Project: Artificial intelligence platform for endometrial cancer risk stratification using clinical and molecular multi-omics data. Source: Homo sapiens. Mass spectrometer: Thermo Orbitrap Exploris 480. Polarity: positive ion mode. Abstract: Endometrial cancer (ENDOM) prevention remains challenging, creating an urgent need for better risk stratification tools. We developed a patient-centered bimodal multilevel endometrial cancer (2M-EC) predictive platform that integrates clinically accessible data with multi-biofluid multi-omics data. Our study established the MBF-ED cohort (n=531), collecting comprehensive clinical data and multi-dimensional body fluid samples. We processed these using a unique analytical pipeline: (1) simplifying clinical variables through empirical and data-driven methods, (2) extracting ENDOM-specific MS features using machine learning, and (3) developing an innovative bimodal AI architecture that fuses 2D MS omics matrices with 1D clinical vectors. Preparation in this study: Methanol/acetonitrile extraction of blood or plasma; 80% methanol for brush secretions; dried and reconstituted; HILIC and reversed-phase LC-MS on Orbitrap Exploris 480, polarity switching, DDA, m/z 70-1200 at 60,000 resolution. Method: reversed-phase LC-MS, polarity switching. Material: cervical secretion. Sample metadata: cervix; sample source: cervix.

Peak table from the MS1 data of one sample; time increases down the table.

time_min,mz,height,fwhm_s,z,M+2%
3.96,728.364,2.3e6,3,2,-
3.96,105.034,1.7e6,5,-,-
3.96,202.086,1.2e6,3,-,-
3.96,563.936,9.5e5,3,3,-
3.96,760.899,7.1e5,3,-,-
3.96,682.397,6.5e5,3,-,-
3.96,485.913,6.3e5,4,3,-
3.96,373.227,5.7e5,3,-,-
3.97,329.149,1.7e6,5,1,-
3.97,652.806,6.3e5,5,-,-
3.97,180.066,5.9e5,5,-,-
3.97,224.030,5.2e5,4,-,-
3.98,456.846,5.1e6,4,-,-
3.98,570.554,4.8e6,4,2,-
3.98,456.645,3.2e6,5,-,-
3.98,457.046,2.9e6,5,-,-
3.98,571.306,2.0e6,4,-,-
3.98,768.065,1.6e6,3,-,-
3.98,457.246,1.5e6,4,-,-
3.98,607.775,1.4e6,5,2,-
3.98,538.545,1.1e6,3,-,-
3.98,457.447,1.0e6,3,-,-
3.98,377.709,9.6e5,3,2,-
3.98,768.400,9.3e5,5,-,-
3.98,352.269,8.8e5,5,-,-
3.98,360.213,8.1e5,6,-,-
3.98,538.295,6.6e5,3,-,-
3.98,855.410,5.6e5,3,3,-
3.98,585.673,5.2e5,3,-,-
3.99,308.243,1.1e6,6,-,-
3.99,571.608,8.8e5,3,-,-
3.99,540.806,8.4e5,3,2,-
3.99,927.466,6.1e5,4,-,-
4.01,112.076,6.5e5,3,-,-
4.02,437.235,4.1e6,4,1,-
4.02,415.254,2.1e6,3,1,-
4.02,453.209,8.4e5,3,-,-
4.02,950.490,7.6e5,3,-,-
4.02,464.171,6.1e5,4,-,-
4.02,340.184,5.8e5,3,-,-
4.02,794.416,5.0e5,5,-,-
4.03,641.836,2.0e6,4,2,-
4.03,1000.894,1.1e6,6,1,50
4.03,749.888,1.0e6,5,2,-
4.03,601.947,8.2e5,3,3,-
4.03,562.420,7.5e5,5,-,-
4.03,1003.889,7.4e5,6,-,-
4.03,898.868,6.6e5,3,-,-
4.03,592.310,6.5e5,4,-,-
4.03,368.160,6.3e5,5,-,-
4.03,749.224,5.8e5,5,-,-
4.03,476.603,5.6e5,3,-,-
4.04,79.018,5.5e6,41,-,-
4.04,998.101,5.3e6,4,-,-
4.04,997.901,5.0e6,4,-,-
4.04,695.214,4.1e6,3,-,-
4.04,998.301,3.7e6,4,-,-
4.04,997.700,3.5e6,4,1,-
4.04,848.682,3.4e6,4,2,-
4.04,848.933,3.2e6,4,-,-
4.04,619.191,3.1e6,3,-,-
4.04,694.929,3.1e6,4,-,-
4.04,621.945,3.1e6,4,-,-
4.04,694.785,2.9e6,3,-,-
4.04,695.071,2.9e6,5,-,-
4.04,998.502,2.6e6,3,-,-
4.04,619.317,2.5e6,3,-,-
4.04,695.357,2.4e6,3,-,-
4.04,88.023,2.1e6,36,-,-
4.04,619.066,2.1e6,3,2,-
4.04,80.050,2.1e6,101,-,-
4.04,1001.094,2.0e6,3,1,-
4.04,848.432,1.9e6,5,1,-
4.04,997.500,1.5e6,5,-,-
4.04,854.426,1.5e6,4,-,-
4.04,1002.498,1.4e6,4,-,-
4.04,854.177,1.4e6,4,-,-
4.04,92.010,1.4e6,4,-,-
4.04,110.390,1.2e6,5,-,-
4.04,694.640,1.2e6,3,-,-
4.04,810.415,1.2e6,2,-,-
4.04,831.752,1.2e6,3,-,-
4.04,110.412,1.2e6,5,-,-
4.04,78.898,1.2e6,4,-,-
4.04,78.882,1.1e6,4,-,-
4.04,92.029,1.1e6,4,-,-
4.04,695.501,1.1e6,5,-,-
4.04,834.579,1.0e6,3,-,-
4.04,707.362,1.0e6,5,-,-
4.04,831.919,1.0e6,3,-,-
4.04,1004.491,9.9e5,4,1,-
4.04,110.435,9.3e5,5,-,-
4.04,91.992,9.3e5,4,-,-
4.04,92.048,9.0e5,4,-,-
4.04,78.914,8.8e5,4,-,-
4.04,502.766,8.1e5,3,-,-
4.04,78.866,7.8e5,4,-,-
4.04,1004.089,6.8e5,5,-,-
4.04,1130.905,6.6e5,5,3,-
4.04,110.457,6.4e5,4,-,-
4.04,859.422,6.1e5,8,-,-
4.04,92.066,5.9e5,3,-,-
4.04,950.290,5.7e5,5,-,-
4.04,792.075,5.5e5,4,-,-
4.04,596.312,5.2e5,7,-,-
4.05,156.102,3.9e6,4,-,-
4.05,128.107,1.5e6,4,-,-
4.05,139.075,1.5e6,4,-,-
4.05,1001.295,1.4e6,5,1,-
4.05,1001.496,1.4e6,5,-,-
4.05,618.942,1.3e6,4,2,-
4.05,269.147,1.2e6,5,-,-
4.05,1004.288,9.8e5,3,1,45
4.05,591.311,9.3e5,5,-,-
4.05,881.196,9.0e5,5,-,-
4.05,1001.696,9.0e5,5,1,-
4.05,676.494,9.0e5,5,-,-
4.05,853.926,8.4e5,5,-,-
4.05,110.368,8.3e5,4,-,-
4.05,517.276,7.5e5,5,-,-
4.05,83.086,7.4e5,17,-,-
4.05,174.112,7.2e5,3,-,-
4.05,111.080,7.2e5,5,-,-
4.05,1004.689,7.1e5,3,-,-
4.05,810.582,6.6e5,3,-,-
4.05,642.622,6.1e5,3,-,-
4.05,788.764,6.0e5,4,-,-
4.05,218.076,5.9e5,3,-,-
4.05,1000.696,5.6e5,5,-,-
4.05,792.244,5.5e5,3,-,-
4.05,701.013,5.4e5,4,-,-
4.06,561.288,1.4e6,4,-,-
4.06,692.368,8.2e5,6,3,-
4.06,899.066,8.0e5,5,-,-
4.06,198.076,7.6e5,3,-,-
4.06,706.359,6.1e5,4,-,-
4.06,735.388,6.0e5,6,3,-
4.06,583.269,5.7e5,3,-,-
4.06,383.708,5.6e5,4,-,-
4.07,298.097,3.0e6,3,-,-
4.07,287.100,2.5e6,5,-,-
4.07,138.091,1.9e6,4,-,-
4.07,735.053,1.0e6,3,-,-
4.07,854.677,9.9e5,7,-,-
4.07,788.890,9.3e5,3,-,-
4.07,141.005,6.5e5,102,-,-
4.07,199.001,6.4e5,84,-,-
4.08,481.262,4.4e6,3,1,-
4.08,265.118,2.2e6,5,1,-
4.08,876.956,1.6e6,3,2,-
4.08,996.704,1.5e6,5,-,-
4.08,252.121,1.4e6,3,-,-
4.08,877.205,1.4e6,4,2,-
4.08,701.764,1.4e6,4,-,-
4.08,459.280,1.3e6,3,-,-
4.08,701.965,1.3e6,4,-,-
4.08,830.421,1.2e6,9,3,-
4.08,584.972,1.1e6,4,3,-
4.08,663.311,1.1e6,3,2,-
4.08,585.139,1.1e6,3,-,-
4.08,712.221,9.9e5,4,-,-
4.08,497.236,8.3e5,3,-,-
4.08,130.050,7.4e5,7,-,-
4.08,712.364,6.7e5,10,-,-
4.08,132.102,6.4e5,10,-,-
4.08,782.897,6.4e5,3,-,-
4.08,154.122,6.2e5,7,-,-
4.08,609.320,6.0e5,3,-,-
4.08,519.528,5.9e5,3,-,-
4.08,597.007,4.9e5,7,-,-
4.08,261.145,4.9e5,3,-,-
4.09,283.127,2.0e6,4,-,-
4.09,712.078,1.4e6,3,-,-
4.09,476.225,1.3e6,3,2,-
4.09,996.505,1.2e6,7,-,-
4.09,830.589,1.2e6,5,-,-
4.09,996.305,1.2e6,3,-,-
4.09,996.905,9.0e5,3,-,-
4.09,997.106,8.0e5,3,-,-
4.09,711.934,7.5e5,4,-,-
4.09,453.234,6.9e5,4,-,-
4.09,702.165,6.6e5,3,-,-
4.09,519.778,6.2e5,3,-,-
4.09,623.194,5.6e5,7,-,-
4.11,182.115,2.2e6,3,-,-
4.11,706.227,1.0e6,5,-,-
4.11,502.256,1.0e6,5,-,-
4.11,142.123,8.9e5,3,-,-
4.11,160.133,8.1e5,3,-,-
4.11,472.260,5.1e5,7,-,-
4.12,285.121,3.6e6,5,1,-
4.12,177.043,2.6e6,106,-,-
4.12,823.595,1.5e6,3,3,-
4.12,116.071,1.5e6,5,-,-
4.12,120.081,1.4e6,5,-,-
4.12,617.824,1.3e6,5,-,-
4.12,988.114,1.2e6,3,-,-
4.12,242.136,1.2e6,6,-,-
4.12,473.759,1.2e6,5,2,-
4.12,823.429,1.1e6,3,3,-
4.12,821.416,1.1e6,5,2,-
4.12,548.280,8.2e5,8,-,-
4.12,391.197,8.1e5,3,-,-
4.12,125.096,6.3e5,4,-,-
4.12,245.186,6.1e5,5,-,-
4.12,855.196,5.8e5,3,-,-
4.12,848.100,5.6e5,3,-,-
4.13,413.179,1.4e6,3,-,-
4.13,560.328,9.9e5,3,-,-
4.13,172.133,7.8e5,4,-,-
4.13,804.438,7.5e5,3,2,-
4.13,565.282,6.3e5,3,-,-
4.13,705.940,6.2e5,4,-,-
4.13,714.366,6.0e5,4,-,-
4.13,999.305,5.4e5,8,-,-
4.14,297.124,2.9e6,4,-,-
4.14,987.912,9.3e5,4,-,-
4.14,988.513,8.7e5,6,-,-
4.14,823.268,5.7e5,4,-,-
4.14,598.320,5.6e5,3,-,-
4.15,525.288,3.5e6,3,1,-
4.15,503.306,1.5e6,3,-,-
4.15,843.665,1.1e6,7,-,-
4.15,964.045,1.1e6,3,-,-
4.15,655.845,1.0e6,7,2,-
4.15,964.187,9.0e5,3,-,-
4.15,541.262,8.0e5,3,-,-
4.15,193.143,7.9e5,6,-,-
4.15,447.245,7.7e5,4,-,-
4.15,1049.148,7.0e5,7,-,-
4.15,258.116,6.9e5,3,-,-
4.15,515.762,6.7e5,4,-,-
4.15,117.091,6.5e5,6,-,-
4.15,722.954,6.4e5,5,-,-
4.15,1049.347,5.9e5,7,-,-
4.16,749.391,2.4e6,7,-,-
4.16,749.536,2.4e6,5,-,-
4.16,209.115,1.7e6,3,-,-
4.16,874.459,1.5e6,6,-,-
4.16,656.096,1.5e6,7,-,-
4.16,240.121,1.5e6,7,-,-
4.16,873.957,1.1e6,5,3,-
4.16,656.221,1.0e6,3,-,-
4.16,843.789,9.9e5,6,-,-
4.16,107.086,8.6e5,5,-,-
4.16,1124.384,8.0e5,6,-,-
4.16,1048.948,7.8e5,7,-,-
4.16,157.170,6.8e5,7,-,-
4.16,963.902,6.5e5,7,-,-
4.16,200.128,6.5e5,3,-,-
4.16,843.284,5.9e5,8,-,-
4.16,1124.547,5.2e5,3,-,-
4.16,625.068,5.2e5,7,-,-
4.16,583.420,5.2e5,4,-,-
4.17,749.821,1.9e6,5,-,-
4.17,749.250,1.8e6,4,1,-
4.17,1048.747,1.3e6,5,-,-
4.17,792.886,1.0e6,3,2,-
4.17,749.965,8.5e5,3,-,-
4.17,964.476,7.9e5,4,-,-
4.17,360.192,5.9e5,3,-,-
4.18,718.039,1.3e6,3,-,-
4.18,538.530,1.0e6,3,2,-
4.18,417.271,9.3e5,3,-,-
4.18,874.792,7.5e5,7,-,-
4.18,843.411,7.2e5,8,-,-
4.18,545.292,6.8e5,3,-,-
4.18,464.261,5.3e5,3,3,-
4.19,322.249,1.6e6,3,-,-
4.19,749.679,1.5e6,7,-,-
4.19,671.353,1.5e6,4,3,-
4.19,655.970,1.4e6,5,-,-
4.19,604.354,1.3e6,3,-,-
4.19,378.215,1.1e6,4,-,-
4.19,874.124,1.1e6,7,2,-
4.19,538.781,1.1e6,3,-,-
4.19,487.769,8.3e5,3,2,-
4.19,718.373,7.4e5,3,-,-
4.19,827.154,7.1e5,5,2,-
4.19,826.902,6.4e5,5,2,-
4.21,652.049,1.5e6,4,3,-
4.21,1155.373,1.2e6,3,-,-
4.21,398.313,1.1e6,4,-,-
4.21,1155.973,1.0e6,6,-,-
4.21,1155.171,9.2e5,3,1,-
4.21,962.813,8.9e5,5,3,-
4.21,1048.546,8.5e5,7,-,-
4.21,566.286,7.5e5,3,-,-
4.21,713.375,6.1e5,7,-,-
4.21,727.357,5.8e5,5,2,-
4.21,750.160,5.3e5,5,2,-
4.21,998.115,5.0e5,7,-,-
4.22,569.314,2.6e6,3,1,-
4.22,1155.572,1.3e6,5,-,-
4.22,963.311,1.2e6,3,-,-
4.22,547.332,9.5e5,3,-,-
4.22,671.056,7.6e5,3,3,-
4.22,997.716,6.3e5,7,-,-
4.22,751.680,6.0e5,4,-,-
4.22,713.230,5.3e5,7,-,-
4.23,279.171,2.6e6,9,1,-
4.23,243.134,2.1e6,4,-,-
4.23,713.086,1.3e6,3,-,-
4.23,712.657,1.1e6,7,-,-
4.23,712.943,1.1e6,5,-,-
4.23,831.433,1.1e6,7,-,-
4.23,405.229,7.7e5,3,-,-
4.23,831.765,7.5e5,6,-,-
4.23,852.938,6.4e5,9,-,-
4.23,997.515,6.3e5,5,-,-
4.23,542.974,6.2e5,5,-,-
4.23,831.265,6.1e5,7,3,-
4.23,218.139,6.0e5,5,-,-
4.23,302.208,5.8e5,5,-,-
4.23,553.304,5.4e5,4,-,-
4.23,714.804,5.0e5,5,-,-
4.24,691.629,8.9e5,3,-,-
4.24,446.261,8.0e5,5,-,-
4.24,324.189,6.6e5,5,-,-
4.24,677.372,5.3e5,3,-,-
4.24,715.086,5.1e5,4,-,-
4.25,648.381,1.2e6,3,-,-
4.25,712.799,1.1e6,7,-,-
4.25,997.315,6.7e5,9,-,-
4.25,653.336,6.2e5,3,-,-
4.26,543.308,4.9e5,5,-,-
4.27,613.341,2.2e6,3,1,-
4.27,869.956,7.9e5,4,2,-
4.27,591.358,5.7e5,3,-,-
4.28,1093.509,7.2e5,4,-,-
4.28,1093.842,6.2e5,5,-,-
4.28,820.884,5.7e5,3,-,-
4.28,934.479,5.4e5,7,2,-
4.28,820.131,5.1e5,3,2,-
4.29,123.117,3.0e6,3,-,-
4.29,107.086,1.7e6,3,-,-
4.29,282.131,9.7e5,3,-,-
4.29,692.407,8.8e5,3,-,-
4.29,793.242,7.3e5,5,2,-
4.29,151.112,6.2e5,3,-,-
4.29,810.083,5.2e5,8,-,-
4.32,657.367,1.4e6,3,-,-
4.32,326.709,8.0e5,4,-,-
4.32,318.196,7.9e5,3,-,-
4.32,951.689,6.5e5,4,-,-
4.32,877.926,6.5e5,3,-,-
4.32,621.289,5.1e5,3,-,-
4.32,877.675,5.1e5,3,-,-
4.32,793.074,5.0e5,5,3,-
4.33,260.186,5.2e6,4,1,-
4.33,551.299,1.1e6,3,-,-
4.33,626.323,7.8e5,3,2,-
4.33,210.058,6.0e5,5,-,-
4.33,262.111,5.4e5,4,-,-
4.34,368.216,8.3e5,3,-,-
4.34,269.136,7.3e5,5,-,-
4.35,465.574,1.6e6,3,-,-
4.35,249.112,1.6e6,4,-,-
4.35,605.220,1.2e6,3,-,-
4.35,697.857,1.1e6,4,2,-
4.35,732.759,8.5e5,5,-,-
4.35,248.128,7.7e5,3,-,-
4.35,915.950,6.9e5,7,-,-
4.35,736.432,6.8e5,3,-,-
4.35,466.242,6.7e5,3,-,-
4.35,610.969,6.0e5,5,-,-
4.35,915.698,5.4e5,8,2,-
4.35,951.889,5.1e5,7,-,-
4.35,194.115,4.9e5,7,-,-
4.36,696.437,4.2e6,4,1,-
4.36,302.150,1.7e6,4,-,-
4.36,348.722,1.3e6,3,-,-
4.36,701.392,1.3e6,4,1,-
4.36,572.814,9.0e5,3,2,-
4.36,285.124,8.7e5,3,-,-
4.36,733.161,7.7e5,7,-,-
4.36,780.099,5.8e5,7,-,-
4.36,662.375,4.9e5,3,-,-
4.37,501.777,1.3e6,3,2,-
4.37,340.209,7.1e5,3,-,-
4.37,761.090,6.3e5,6,3,-
4.37,357.236,6.3e5,3,-,-
4.38,279.170,1.3e6,5,-,-
4.38,293.147,6.3e5,3,-,-
4.39,578.831,1.0e6,3,-,-
4.39,771.103,8.6e5,3,3,-
4.39,463.266,5.3e5,3,-,-
4.40,370.735,1.8e6,3,2,-
4.40,379.249,1.5e6,3,-,-
4.40,201.160,9.3e5,3,-,-
4.40,184.133,8.1e5,3,-,-
4.40,646.160,6.3e5,3,-,-
4.42,74.060,3.3e6,32,-,-
4.42,740.463,3.0e6,4,1,-
4.42,177.050,1.4e6,6,-,-
4.42,745.418,1.1e6,4,-,-
4.42,612.815,1.1e6,4,2,-
4.42,233.095,1.1e6,6,-,-
4.42,860.437,8.5e5,3,-,-
4.42,1154.839,7.6e5,7,3,-
